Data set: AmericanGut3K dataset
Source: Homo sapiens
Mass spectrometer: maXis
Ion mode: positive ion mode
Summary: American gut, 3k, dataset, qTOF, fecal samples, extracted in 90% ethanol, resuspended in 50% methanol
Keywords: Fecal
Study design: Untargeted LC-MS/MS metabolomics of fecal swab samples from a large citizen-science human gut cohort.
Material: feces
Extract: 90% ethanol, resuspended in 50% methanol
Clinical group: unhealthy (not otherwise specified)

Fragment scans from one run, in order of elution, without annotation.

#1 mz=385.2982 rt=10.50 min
{"peak_list": {"82.945": 0.268,"216.922": 0.227,"284.155": 0.206,"323.183": 0.268,"338.322": 0.206,"338.341": 0.227,"339.344": 0.217,"341.185": 0.433,"382.957": 0.351,"383.212": 0.320,"383.280": 1.000}}

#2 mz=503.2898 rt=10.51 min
{"peak_list": {"80.947": 0.248,"241.102": 0.197,"272.168": 0.231,"358.212": 0.205,"365.012": 0.231,"369.160": 0.197,"371.139": 0.214,"436.986": 0.197,"437.195": 0.342,"447.263": 0.197,"448.119": 0.197,"457.278": 1.000,"464.682": 0.273,"476.295": 0.188,"484.006": 0.214,"501.347": 0.444,"501.388": 0.205,"501.492": 0.299}}

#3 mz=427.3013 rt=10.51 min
{"peak_list": {"90.974": 0.046,"149.118": 0.048,"189.052": 0.036,"341.199": 0.057,"344.975": 0.036,"347.165": 0.051,"386.021": 0.034,"404.973": 0.055,"425.286": 0.103,"427.305": 1.000}}

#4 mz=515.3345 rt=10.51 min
{"peak_list": {"82.944": 0.343,"137.061": 0.500,"140.975": 0.543,"256.258": 0.471,"275.282": 0.429,"283.268": 0.300,"313.089": 0.300,"321.933": 0.528,"369.216": 0.329,"427.273": 0.414,"429.872": 0.371,"439.732": 0.557,"445.157": 0.314,"469.328": 0.600,"479.029": 0.314,"495.173": 0.386,"512.460": 0.500,"512.511": 1.000}}
